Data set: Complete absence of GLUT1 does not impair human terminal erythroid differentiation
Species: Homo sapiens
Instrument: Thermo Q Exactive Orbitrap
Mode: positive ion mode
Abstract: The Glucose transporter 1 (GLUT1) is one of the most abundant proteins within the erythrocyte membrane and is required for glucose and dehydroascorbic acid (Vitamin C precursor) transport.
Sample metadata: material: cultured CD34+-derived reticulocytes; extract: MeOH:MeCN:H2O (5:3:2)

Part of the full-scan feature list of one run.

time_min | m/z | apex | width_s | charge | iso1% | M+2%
0.06 | 97.992 | 7.7e3 | 6 | - | - | -
0.06 | 167.998 | 7.3e3 | 3 | - | - | -
0.07 | 322.076 | 8.5e3 | 6 | - | - | -
0.07 | 77.002 | 7.8e3 | 5 | - | - | -
0.09 | 115.039 | 6.5e3 | 6 | - | - | -
0.10 | 195.138 | 7.7e3 | 7 | - | - | -
0.10 | 100.087 | 7.5e3 | 3 | - | - | -
0.10 | 611.184 | 6.8e3 | 5 | - | - | -
0.12 | 101.012 | 9.2e3 | 6 | - | - | -
0.12 | 760.220 | 8.5e3 | 6 | - | - | -
0.12 | 237.112 | 7.8e3 | 4 | - | - | -
0.12 | 142.991 | 7.4e3 | 6 | - | - | -
0.12 | 256.263 | 6.9e3 | 5 | - | - | -
0.12 | 135.925 | 6.6e3 | 6 | - | - | -
0.13 | 195.101 | 1.1e4 | 6 | - | - | -
0.13 | 121.029 | 8.2e3 | 14 | - | - | -
0.13 | 113.941 | 7.8e3 | 4 | - | - | -
0.13 | 213.148 | 7.2e3 | 5 | - | - | -
0.13 | 429.040 | 6.9e3 | 9 | - | - | -
0.14 | 90.009 | 1.8e4 | 8 | - | - | -
0.14 | 269.247 | 7.5e3 | 4 | - | - | -
0.14 | 183.962 | 6.7e3 | 4 | - | - | -
0.15 | 508.188 | 1.0e4 | 8 | - | - | -
0.15 | 217.104 | 8.2e3 | 5 | - | - | -
0.15 | 112.007 | 8.1e3 | 4 | - | - | -
0.15 | 630.192 | 6.8e3 | 7 | - | - | -
0.16 | 97.010 | 1.1e4 | 7 | - | - | -
0.16 | 172.169 | 8.1e3 | 9 | - | - | -
0.16 | 556.172 | 7.1e3 | 5 | - | - | -
0.17 | 142.939 | 7.1e3 | 7 | - | - | -
0.17 | 156.974 | 7.1e3 | 2 | - | - | -
0.18 | 162.076 | 8.1e3 | 14 | - | - | -
0.18 | 88.113 | 7.4e3 | 7 | - | - | -
0.20 | 97.010 | 1.3e4 | 4 | - | - | -
0.20 | 704.211 | 8.5e3 | 22 | - | - | -
0.20 | 611.185 | 8.4e3 | 3 | - | - | -
0.20 | 146.081 | 6.7e3 | 9 | - | - | -
0.20 | 324.217 | 6.4e3 | 10 | - | - | -
0.20 | 149.953 | 1.3e4 | 18 | - | - | -
0.20 | 195.101 | 1.1e4 | 4 | - | - | -
0.20 | 142.086 | 8.1e3 | 19 | - | - | -
0.20 | 145.122 | 7.8e3 | 8 | - | - | -
0.20 | 538.163 | 7.6e3 | 7 | - | - | -
0.20 | 155.070 | 7.5e3 | 6 | - | - | -
0.20 | 322.077 | 7.3e3 | 4 | - | - | -
0.20 | 103.039 | 7.2e3 | 5 | - | - | -
0.21 | 269.247 | 8.7e3 | 3 | - | - | -
0.21 | 596.136 | 8.4e3 | 19 | - | - | -
0.21 | 135.081 | 7.8e3 | 7 | - | - | -
0.21 | 131.951 | 7.0e3 | 5 | - | - | -
0.21 | 179.107 | 6.7e3 | 6 | - | - | -
0.22 | 183.138 | 8.9e3 | 20 | - | - | -
0.22 | 193.122 | 6.6e3 | 7 | - | - | -
0.22 | 130.017 | 6.4e3 | 5 | - | - | -
0.24 | 174.128 | 6.6e3 | 3 | - | - | -
0.25 | 90.009 | 1.8e4 | 6 | - | - | -
0.25 | 97.010 | 1.4e4 | 8 | - | - | -
0.25 | 195.100 | 1.1e4 | 9 | - | - | -
0.25 | 81.015 | 8.1e3 | 5 | - | - | -
0.26 | 101.012 | 9.0e3 | 11 | - | - | -
0.26 | 195.138 | 7.5e3 | 7 | - | - | -
0.27 | 447.116 | 9.9e3 | 28 | - | - | -
0.27 | 135.003 | 7.8e3 | 6 | - | - | -
0.27 | 110.105 | 6.4e3 | 3 | - | - | -
0.28 | 109.023 | 1.0e4 | 21 | - | - | -
0.28 | 173.117 | 7.7e3 | 17 | - | - | -
0.28 | 289.201 | 7.1e3 | 6 | - | - | -
0.28 | 122.060 | 6.6e3 | 5 | - | - | -
0.29 | 195.101 | 1.1e4 | 13 | - | - | -
0.29 | 538.163 | 7.6e3 | 5 | - | - | -
0.29 | 429.040 | 6.8e3 | 4 | - | - | -
0.30 | 120.056 | 7.2e3 | 9 | - | - | -
0.30 | 124.956 | 6.9e3 | 7 | - | - | -
0.30 | 213.148 | 6.9e3 | 4 | - | - | -
0.31 | 128.118 | 1.2e4 | 15 | - | - | -
0.31 | 141.066 | 8.7e3 | 11 | - | - | -
0.31 | 142.097 | 8.2e3 | 9 | - | - | -
0.31 | 100.087 | 8.1e3 | 13 | - | - | -
0.31 | 760.221 | 8.0e3 | 5 | - | - | -
0.31 | 70.074 | 7.5e3 | 5 | - | - | -
0.32 | 90.009 | 1.7e4 | 5 | - | - | -
0.32 | 165.091 | 7.5e3 | 7 | - | - | -
0.32 | 152.047 | 6.8e3 | 7 | - | - | -
0.32 | 114.957 | 6.2e3 | 4 | - | - | -
0.33 | 87.506 | 1.4e4 | 6 | - | - | -
0.33 | 145.122 | 8.0e3 | 4 | - | - | -
0.34 | 113.091 | 7.0e3 | 5 | - | - | -
0.35 | 123.964 | 7.9e3 | 11 | - | - | -
0.36 | 313.273 | 8.0e3 | 11 | - | - | -
0.36 | 167.998 | 7.5e3 | 11 | - | - | -
0.37 | 147.076 | 1.1e4 | 27 | - | - | -
0.37 | 630.192 | 7.7e3 | 10 | - | - | -
0.37 | 668.176 | 7.1e3 | 7 | - | - | -
0.37 | 411.093 | 6.2e3 | 4 | - | - | -
0.38 | 90.009 | 1.5e4 | 8 | - | - | -
0.39 | 152.071 | 9.7e3 | 9 | - | - | -
0.39 | 182.117 | 9.1e3 | 11 | - | - | -
0.39 | 324.216 | 8.4e3 | 9 | - | - | -
0.39 | 508.188 | 8.3e3 | 8 | - | - | -
0.39 | 111.010 | 7.5e3 | 6 | - | - | -
